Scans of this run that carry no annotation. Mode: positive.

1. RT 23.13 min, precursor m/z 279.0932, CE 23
{"x": [279.093, 202.077, 60.016, 75.978],
 "I": [100, 28, 5, 5]}

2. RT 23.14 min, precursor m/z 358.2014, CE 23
{"x": [202.078, 228.970, 304.997, 86.087, 132.935, 286.182, 102.064, 156.009, 127.010, 288.742, 155.073],
 "I": [100, 18, 16, 15, 14, 14, 14, 14, 14, 13, 13]}

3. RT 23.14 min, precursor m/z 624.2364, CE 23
{"x": [202.077, 121.972, 109.877, 222.124, 522.942, 391.302, 104.904, 80.968],
 "I": [100, 17, 17, 17, 16, 16, 16, 15]}

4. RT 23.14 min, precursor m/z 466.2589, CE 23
{"x": [202.078, 322.119, 67.098, 425.773, 123.072, 83.035, 260.910, 109.141, 238.230],
 "I": [100, 19, 17, 16, 16, 16, 15, 15, 15]}

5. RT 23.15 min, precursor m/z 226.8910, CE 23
{"x": [202.078, 226.891, 64.885, 50.916],
 "I": [100, 50, 17, 15]}

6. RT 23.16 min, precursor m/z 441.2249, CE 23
{"x": [441.224, 54.933, 373.342, 54.974],
 "I": [100, 3, 3, 3]}

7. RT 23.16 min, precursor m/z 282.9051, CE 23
{"x": [202.089, 116.053, 102.995, 178.007, 198.922, 257.716, 65.897, 80.071, 77.994],
 "I": [100, 66, 59, 58, 54, 53, 51, 50, 49]}

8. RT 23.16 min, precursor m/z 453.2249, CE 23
{"x": [453.225, 88.978, 76.982, 298.906, 128.918, 299.755, 131.129],
 "I": [100, 40, 33, 32, 31, 29, 29]}

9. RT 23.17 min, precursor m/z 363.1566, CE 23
{"x": [363.158, 59.998, 165.907, 355.378, 166.917, 257.802, 52.972],
 "I": [100, 18, 17, 16, 15, 15, 14]}

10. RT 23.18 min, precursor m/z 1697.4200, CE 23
{"x": [1408.399, 483.261, 157.509, 190.340, 159.622, 1349.179, 375.369, 449.299],
 "I": [100, 100, 100, 100, 99, 96, 88, 88]}

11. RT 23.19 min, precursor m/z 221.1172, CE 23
{"x": [221.117, 90.977, 91.915, 51.002, 70.104, 54.045, 159.986, 104.055, 183.232],
 "I": [100, 34, 6, 6, 6, 6, 6, 5, 5]}

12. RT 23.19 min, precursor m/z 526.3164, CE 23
{"x": [263.771, 325.891, 442.456, 353.951, 158.041, 55.896],
 "I": [100, 96, 95, 92, 89, 87]}

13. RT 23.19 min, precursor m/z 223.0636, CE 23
{"x": [223.064, 150.661, 71.441, 80.738, 125.432, 104.936, 92.553, 110.492, 65.784, 67.358, 55.663],
 "I": [100, 25, 24, 24, 23, 23, 23, 21, 21, 20, 19]}

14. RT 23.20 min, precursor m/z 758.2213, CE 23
{"x": [299.062, 355.070, 503.107, 429.088, 281.051, 359.028, 415.037, 239.095, 221.085, 225.043, 149.045, 80.948, 202.089, 295.103, 341.018, 90.977, 470.244, 146.030, 709.253, 440.272],
 "I": [100, 62, 60, 58, 51, 45, 44, 29, 18, 15, 11, 11, 11, 10, 10, 7, 7, 7, 6, 6]}

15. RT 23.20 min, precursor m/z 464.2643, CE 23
{"x": [228.969, 310.327, 250.170, 329.237, 286.059],
 "I": [100, 69, 61, 61, 59]}

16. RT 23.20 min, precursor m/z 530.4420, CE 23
{"x": [72.033, 457.289, 78.095, 203.070],
 "I": [100, 82, 80, 77]}

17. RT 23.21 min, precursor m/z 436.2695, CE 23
{"x": [413.336, 93.917, 88.978, 52.926, 275.290, 173.884, 112.046],
 "I": [100, 95, 94, 93, 85, 82, 80]}

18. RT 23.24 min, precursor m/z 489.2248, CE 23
{"x": [489.225, 418.998, 217.992, 101.952, 221.745, 425.360, 98.979],
 "I": [100, 5, 4, 4, 4, 4, 4]}

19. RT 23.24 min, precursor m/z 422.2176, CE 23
{"x": [202.066, 375.111, 375.077, 116.878, 361.844, 216.789, 250.947, 119.963],
 "I": [100, 47, 46, 44, 44, 44, 44, 43]}

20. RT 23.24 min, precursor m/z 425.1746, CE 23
{"x": [425.175, 356.847, 191.229, 229.089, 252.108, 51.001],
 "I": [100, 45, 36, 36, 34, 28]}

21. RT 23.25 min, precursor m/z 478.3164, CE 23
{"x": [202.090, 185.043, 335.297, 167.040, 86.922],
 "I": [100, 53, 52, 50, 46]}

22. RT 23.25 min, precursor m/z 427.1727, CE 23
{"x": [427.173, 202.089, 393.900, 156.856, 55.032],
 "I": [100, 36, 19, 19, 18]}

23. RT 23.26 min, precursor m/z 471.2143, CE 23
{"x": [228.966, 471.213, 385.243, 56.935, 391.738, 128.836, 221.841],
 "I": [100, 84, 21, 20, 20, 20, 19]}

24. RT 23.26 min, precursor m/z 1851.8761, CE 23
{"x": [200.062, 539.620, 286.726, 228.787, 186.094, 169.413, 242.741, 185.605, 193.050],
 "I": [100, 87, 85, 81, 75, 73, 72, 71, 68]}

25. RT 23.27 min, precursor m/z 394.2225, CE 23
{"x": [78.922, 390.238, 113.132, 257.081, 293.283],
 "I": [100, 99, 96, 91, 91]}

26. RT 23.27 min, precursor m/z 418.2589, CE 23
{"x": [202.089, 56.026, 84.998, 281.882, 225.280, 176.099, 171.072, 269.964, 349.747],
 "I": [100, 64, 60, 58, 57, 54, 53, 53, 49]}

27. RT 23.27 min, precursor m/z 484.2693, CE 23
{"x": [228.969, 167.993, 324.255, 390.425, 92.894, 94.126],
 "I": [100, 62, 58, 58, 55, 54]}

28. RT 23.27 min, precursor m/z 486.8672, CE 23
{"x": [95.935, 139.078, 403.228, 62.922, 103.094],
 "I": [100, 93, 92, 88, 80]}

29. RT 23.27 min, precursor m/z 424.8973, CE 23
{"x": [202.089, 397.843, 349.171, 55.067, 96.128, 78.036],
 "I": [100, 64, 54, 51, 47, 46]}

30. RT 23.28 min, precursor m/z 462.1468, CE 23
{"x": [228.966, 108.573, 50.821, 98.826, 125.344, 62.857, 384.403, 238.553, 114.122, 78.578, 102.233, 51.816, 87.279],
 "I": [100, 85, 73, 71, 71, 71, 70, 69, 69, 67, 67, 66, 64]}

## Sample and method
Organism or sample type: Homo sapiens
Mass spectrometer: Thermo Orbitrap Exploris 240
Preparation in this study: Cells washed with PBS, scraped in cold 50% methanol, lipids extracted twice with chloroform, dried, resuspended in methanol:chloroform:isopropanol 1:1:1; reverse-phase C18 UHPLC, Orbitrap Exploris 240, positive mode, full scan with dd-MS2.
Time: 24 hours post infection
Strain: HFF-hTERT fibroblasts
Treatment: HCMV infection (TB40/E-GFP)
Material: cultured fibroblast cells
Run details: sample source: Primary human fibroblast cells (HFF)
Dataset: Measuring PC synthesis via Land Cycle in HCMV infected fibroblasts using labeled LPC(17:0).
